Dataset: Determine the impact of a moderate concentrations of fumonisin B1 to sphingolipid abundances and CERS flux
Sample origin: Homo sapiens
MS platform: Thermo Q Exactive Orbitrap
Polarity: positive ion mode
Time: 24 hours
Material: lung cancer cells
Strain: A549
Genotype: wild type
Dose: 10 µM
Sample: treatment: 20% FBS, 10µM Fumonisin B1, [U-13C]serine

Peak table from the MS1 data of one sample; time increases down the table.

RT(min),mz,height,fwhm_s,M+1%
13.65,920.865,1.4e5,32,-
13.66,897.649,6.5e5,9,-
13.66,824.697,4.0e5,5,70
13.66,831.723,2.3e5,6,-
13.66,780.616,1.9e5,10,-
13.66,1236.043,1.5e5,5,-
13.67,628.551,8.0e5,6,49
13.67,857.757,6.4e5,25,-
13.67,624.620,3.9e5,4,50
13.67,924.667,3.7e5,10,40
13.67,646.602,2.2e5,5,-
13.67,644.595,2.1e5,6,-
13.67,768.554,1.9e5,13,-
13.67,664.651,1.5e5,5,-
13.68,606.610,6.2e5,6,50
13.68,874.786,4.1e5,17,-
13.68,882.696,3.3e5,6,-
13.68,633.507,1.7e5,6,-
13.68,792.569,1.3e5,13,-
13.68,866.605,1.3e5,9,-
13.68,604.603,6.9e5,6,52
13.69,865.705,1.0e6,8,45
13.69,537.524,9.9e5,5,34
13.69,555.535,8.0e5,5,43
13.69,829.688,2.6e5,13,44
13.69,1423.379,1.7e5,4,89
13.69,669.543,1.3e5,6,-
13.70,577.517,6.0e5,6,42
13.70,961.900,5.1e5,53,-
13.70,622.614,4.7e5,6,49
13.70,1445.361,3.9e5,5,98
13.70,1512.424,2.4e5,4,77
13.70,855.812,2.0e5,23,-
13.70,1492.349,1.9e5,4,106
13.70,873.731,1.7e5,15,-
13.71,818.666,1.1e6,8,56
13.71,863.698,9.0e5,9,66
13.71,875.791,4.2e5,15,-
13.71,876.684,3.7e5,9,54
13.71,1331.316,2.0e5,4,-
13.71,1060.641,1.7e5,12,78
13.71,618.645,1.6e5,4,-
13.72,1332.322,1.3e6,4,98
13.72,693.629,9.4e5,5,52
13.72,892.740,6.2e5,30,67
13.72,1310.340,5.7e5,4,87
13.72,607.652,1.9e5,6,55
13.73,654.667,1.6e6,5,-
13.73,619.652,1.5e6,6,50
13.73,676.649,8.1e5,6,-
13.73,828.684,4.6e5,10,-
13.73,906.696,2.2e5,8,67
13.73,840.648,2.0e5,10,-
13.74,772.698,5.5e5,22,63
13.74,1327.286,2.2e5,4,84
13.74,883.699,1.7e5,14,-
13.74,1279.239,1.7e5,4,85
13.74,1007.885,1.4e5,60,-
13.75,619.616,1.1e6,11,44
13.75,962.904,2.1e5,38,-
13.75,780.708,1.6e5,15,-
13.75,1325.277,1.3e5,4,95
13.75,672.618,9.9e5,6,39
13.75,810.639,1.6e5,9,-
13.75,614.615,1.5e5,5,-
13.76,648.630,1.0e6,6,66
13.76,624.571,7.7e5,12,45
13.76,1274.196,3.1e5,4,79
13.77,802.634,8.4e5,8,64
13.77,960.897,7.5e5,53,-
13.77,670.611,6.7e5,6,67
13.77,988.928,4.2e5,56,-
13.77,824.615,2.2e5,6,47
13.77,910.824,2.1e5,30,-
13.77,894.745,1.5e5,29,-
13.78,341.305,1.1e6,5,25
13.78,537.572,6.1e5,5,38
13.78,635.502,3.0e5,6,36
13.78,661.615,2.6e5,18,43
13.78,679.432,2.2e5,5,42
13.78,847.677,1.9e5,8,-
13.78,814.714,1.3e5,6,-
13.79,313.274,6.7e5,6,22
13.82,852.685,9.9e5,9,50
13.82,866.662,8.7e5,12,56
13.82,740.620,1.4e5,6,-
13.82,603.534,3.2e5,8,41
13.82,563.541,3.2e5,7,42
13.82,874.668,1.6e5,6,-
13.83,572.562,1.5e5,6,35
13.84,1362.946,2.4e5,8,90
13.84,598.578,1.5e5,7,-
13.85,581.552,2.8e5,6,-
13.85,1367.902,1.4e5,8,69
13.86,828.650,7.7e5,8,56
13.86,847.690,1.4e5,9,-
13.86,690.604,1.4e5,15,47
13.87,880.835,4.4e5,28,69
13.87,1516.424,2.9e5,5,142
13.87,852.637,1.4e5,6,41
13.88,850.631,2.0e5,8,-
13.88,687.629,1.9e5,9,50
13.90,822.675,8.7e5,8,54
13.90,943.760,3.1e5,13,38
13.90,367.321,1.7e5,8,-
13.91,826.715,1.7e5,6,56
13.91,848.696,1.3e5,6,75
13.93,942.756,4.7e5,12,-
13.94,1398.890,1.3e5,46,-
13.95,661.518,2.1e5,7,49
13.95,624.630,2.0e5,5,51
13.96,892.679,1.2e6,10,53
13.96,339.290,4.1e5,6,25
13.96,916.834,3.4e5,75,-
13.96,873.706,2.7e5,8,26
13.96,626.637,1.6e5,6,48
13.97,841.705,7.5e5,7,40
13.98,522.562,1.7e5,7,42
13.98,1398.390,1.6e5,51,-
13.99,852.650,5.2e5,6,66
14.00,874.632,1.4e5,5,59
14.02,649.634,7.0e5,5,-
14.03,690.629,1.1e6,5,38
14.03,668.647,1.1e6,5,43
14.03,666.641,4.2e5,5,-
14.03,688.622,3.9e5,5,-
14.03,944.713,3.8e5,8,58
14.03,667.644,3.3e5,6,-
14.03,689.626,3.1e5,5,-
14.03,652.654,2.6e5,5,53
14.03,917.837,2.3e5,74,-
14.03,780.782,1.7e5,8,55
14.03,648.630,9.2e5,6,-
14.04,858.732,5.9e5,6,55
14.04,861.735,2.6e5,7,42
14.04,676.663,1.3e5,8,-
14.05,856.725,5.1e5,5,60
14.05,880.714,4.8e5,6,53
14.05,878.704,4.6e5,14,65
14.05,1388.963,4.2e5,7,78
14.05,878.666,2.6e5,6,-
14.05,619.623,2.0e5,6,-
14.05,1393.918,2.0e5,6,73
14.05,674.632,1.5e5,11,-
14.06,829.718,1.4e6,9,65
14.06,851.699,3.3e5,8,-
14.06,838.715,3.3e5,6,46
14.06,918.695,3.3e5,18,53
14.06,880.673,2.3e5,6,50
14.07,666.604,5.5e5,7,45
14.07,660.615,3.6e5,91,-
14.07,620.626,3.4e5,5,33
14.07,618.619,2.6e5,6,-
14.07,638.637,2.0e5,5,40
14.07,916.678,1.9e5,8,67
14.07,658.612,1.4e5,7,48
14.08,894.697,1.2e6,7,53
14.08,853.706,4.7e5,8,44
14.08,631.567,3.1e5,8,-
14.08,636.630,1.8e5,5,54
14.08,879.670,1.6e5,7,-
14.09,671.560,3.1e5,8,51
14.09,852.704,1.8e5,8,-
14.10,716.620,1.7e5,11,-
14.10,632.571,1.5e5,8,-
14.13,832.682,1.5e5,10,57
14.14,637.625,2.3e5,5,31
14.15,1027.795,1.5e5,10,-
14.16,942.695,3.3e5,8,57
14.16,902.819,3.3e5,28,-
14.16,997.793,1.6e5,18,63
14.16,996.793,1.4e5,15,-
14.17,846.295,4.6e5,5,70
14.18,992.773,1.9e5,13,73
14.19,786.639,3.2e5,8,50
14.19,903.822,2.2e5,26,-
14.20,778.803,1.8e5,9,66
14.20,997.294,1.7e5,14,74
14.21,783.758,1.7e5,8,60
14.22,928.835,1.5e6,74,63
14.23,858.697,4.8e5,16,-
14.24,934.793,1.5e5,41,-
14.25,1414.979,3.1e5,8,86
14.25,880.741,1.5e5,14,63
14.27,1419.934,1.5e5,7,98
14.28,859.700,2.6e5,15,33
14.29,946.728,2.4e5,9,57
14.30,804.686,2.6e5,10,60
14.30,840.730,2.3e5,6,50
14.30,933.790,2.2e5,43,-
14.30,864.719,2.0e5,6,-
14.30,828.686,2.5e5,12,-
14.30,862.713,1.7e5,6,76
14.33,829.690,1.5e5,10,-
14.34,1364.962,3.3e5,7,80
14.35,1369.917,1.9e5,7,80
14.36,969.775,3.3e5,12,49
14.36,1591.443,3.2e5,5,108
14.37,884.712,5.7e5,12,61
14.37,1590.442,2.0e5,5,-
